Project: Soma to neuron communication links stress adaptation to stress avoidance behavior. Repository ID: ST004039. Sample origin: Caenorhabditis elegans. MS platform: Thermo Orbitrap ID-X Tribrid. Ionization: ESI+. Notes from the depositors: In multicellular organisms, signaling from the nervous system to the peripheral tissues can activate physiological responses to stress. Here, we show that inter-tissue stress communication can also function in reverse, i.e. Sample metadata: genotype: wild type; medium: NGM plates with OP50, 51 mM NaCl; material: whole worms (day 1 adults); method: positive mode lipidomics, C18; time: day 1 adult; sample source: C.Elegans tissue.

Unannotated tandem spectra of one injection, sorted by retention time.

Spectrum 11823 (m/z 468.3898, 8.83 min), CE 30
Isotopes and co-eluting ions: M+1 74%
268.4432 / 708
224.6764 / 999
114.0367 / 718
53.0945 / 655
51.8838 / 833
50.2569 / 738
50.2089 / 679

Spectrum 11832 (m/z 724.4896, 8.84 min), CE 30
583.4735 / 999
299.2572 / 620
166.0819 / 368
101.9680 / 355

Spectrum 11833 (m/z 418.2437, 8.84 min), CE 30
128.6680 / 999
87.4265 / 887
53.4789 / 969
52.8972 / 868

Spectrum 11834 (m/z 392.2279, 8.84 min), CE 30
229.0903 / 117
167.0345 / 143
152.1332 / 123
150.0267 / 479
149.0231 / 999

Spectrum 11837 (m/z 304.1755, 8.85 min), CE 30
234.7580 / 972
154.7808 / 807
132.7751 / 849
65.1155 / 956
51.6449 / 999

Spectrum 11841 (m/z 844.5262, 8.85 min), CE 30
557.7944 / 469
380.7397 / 413
184.0735 / 999
128.9918 / 436
105.9831 / 424

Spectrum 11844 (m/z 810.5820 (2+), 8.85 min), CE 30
524.3158 / 227
490.3334 / 130
186.0785 / 204
185.0768 / 262
184.0732 / 999
183.6831 / 61

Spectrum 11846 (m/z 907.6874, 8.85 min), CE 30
852.1361 / 464
739.1259 / 498
524.3090 / 582
300.0144 / 564
184.0724 / 999

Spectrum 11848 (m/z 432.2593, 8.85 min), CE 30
350.5729 / 999
85.8039 / 874
80.3848 / 881

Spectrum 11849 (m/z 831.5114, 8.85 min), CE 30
185.0766 / 81
184.0733 / 999

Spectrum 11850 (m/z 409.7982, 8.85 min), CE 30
256.8777 / 999
113.4261 / 832
81.0044 / 958
59.4863 / 791

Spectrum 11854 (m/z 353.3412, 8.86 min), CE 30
91.6681 / 888
63.4901 / 999

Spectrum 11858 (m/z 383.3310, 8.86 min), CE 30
383.3315 / 999
152.2478 / 363
130.5006 / 356
90.5894 / 348

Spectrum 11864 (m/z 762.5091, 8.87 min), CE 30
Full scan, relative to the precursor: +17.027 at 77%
621.4857 / 999
405.0466 / 104
337.2746 / 403
184.0735 / 953
145.1008 / 148
131.0856 / 175
93.0704 / 121

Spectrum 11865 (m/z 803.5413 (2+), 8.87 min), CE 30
814.5397 / 54
755.4631 / 54
632.4739 / 51
631.4686 / 140
524.3169 / 42
184.0732 / 999

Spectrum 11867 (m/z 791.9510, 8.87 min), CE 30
184.0733 / 999

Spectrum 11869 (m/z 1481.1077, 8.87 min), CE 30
184.0732 / 999

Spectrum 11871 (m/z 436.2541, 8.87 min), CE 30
368.2747 / 921
210.6870 / 883
185.8973 / 934
177.0519 / 917
72.7734 / 873
51.5856 / 999

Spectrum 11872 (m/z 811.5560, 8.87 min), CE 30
525.3190 / 102
524.3149 / 240
490.3300 / 255
402.4528 / 97
186.0789 / 113
185.0771 / 187
184.0728 / 999
163.0166 / 78
146.9820 / 116
86.0964 / 152
85.1124 / 82

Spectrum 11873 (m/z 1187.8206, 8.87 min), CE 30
799.3075 / 103
631.4730 / 175
317.8575 / 91
245.8796 / 97
184.0731 / 999
146.9823 / 106
136.8446 / 82

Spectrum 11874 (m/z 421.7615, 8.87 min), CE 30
278.3829 / 979
234.6820 / 901
190.3092 / 964
157.6830 / 999
152.3391 / 849
76.6197 / 813
60.2056 / 833

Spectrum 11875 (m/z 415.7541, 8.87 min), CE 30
341.1792 / 999
213.6762 / 507
197.8900 / 650
119.0856 / 809
115.7384 / 550
101.7693 / 673
79.2117 / 559

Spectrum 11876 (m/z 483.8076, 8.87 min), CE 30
401.4924 / 915
350.1546 / 776
146.6774 / 879
112.3470 / 752
100.7419 / 999
52.8837 / 707

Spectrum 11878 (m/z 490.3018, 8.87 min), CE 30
325.5120 / 999
102.8010 / 822
84.4480 / 923
71.0202 / 882
57.4379 / 961

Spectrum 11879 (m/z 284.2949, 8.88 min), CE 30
284.2961 / 999
173.8566 / 500
131.8452 / 397
115.9895 / 405

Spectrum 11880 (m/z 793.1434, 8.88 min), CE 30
185.0765 / 44
184.0733 / 999

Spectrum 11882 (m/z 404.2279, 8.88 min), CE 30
272.0946 / 782
263.9179 / 737
174.0106 / 999
128.0025 / 768
77.9141 / 833

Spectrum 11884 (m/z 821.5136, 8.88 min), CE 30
524.3128 / 92
186.0782 / 103
185.0766 / 292
184.0731 / 999
86.0967 / 74

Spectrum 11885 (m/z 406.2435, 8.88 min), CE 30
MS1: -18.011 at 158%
278.5461 / 999
86.9089 / 940
75.5434 / 916

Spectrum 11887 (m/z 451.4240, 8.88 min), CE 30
443.6471 / 999
210.9041 / 971
159.4132 / 889
90.4475 / 792
74.5306 / 820
58.7496 / 753

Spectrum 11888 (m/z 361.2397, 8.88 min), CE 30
289.1025 / 939
239.8112 / 999
188.0015 / 948
162.0359 / 886
60.0397 / 819

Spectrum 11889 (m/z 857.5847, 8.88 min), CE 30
617.5291 / 69
410.7956 / 66
185.0763 / 111
184.0732 / 999

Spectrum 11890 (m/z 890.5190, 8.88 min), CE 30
830.4898 / 999
734.0645 / 735
280.7161 / 697
228.8905 / 754
125.9652 / 632
120.9367 / 691

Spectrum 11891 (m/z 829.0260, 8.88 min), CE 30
770.4827 / 116
769.4775 / 232
646.4916 / 363
645.6122 / 51
645.4845 / 814
624.5101 / 114
623.5047 / 154
489.2361 / 43
323.1918 / 51
185.0777 / 43
184.0732 / 797
148.9260 / 41
146.9816 / 999

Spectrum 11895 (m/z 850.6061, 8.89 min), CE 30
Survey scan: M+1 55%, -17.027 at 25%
792.5586 / 52
184.0731 / 999

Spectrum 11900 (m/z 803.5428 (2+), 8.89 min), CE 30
806.5681 / 43
184.0733 / 999

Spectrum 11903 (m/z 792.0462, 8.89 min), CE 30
184.0733 / 999

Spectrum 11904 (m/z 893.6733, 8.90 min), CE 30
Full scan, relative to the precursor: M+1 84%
825.9114 / 344
794.8777 / 341
548.6360 / 491
518.1727 / 328
184.0731 / 999

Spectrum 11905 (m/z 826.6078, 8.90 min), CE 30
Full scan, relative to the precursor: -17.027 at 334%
316.2390 / 54
185.1133 / 44
184.0730 / 999

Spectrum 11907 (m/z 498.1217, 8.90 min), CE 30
402.6504 / 859
389.2722 / 799
320.9535 / 837
318.3415 / 999
94.0052 / 911
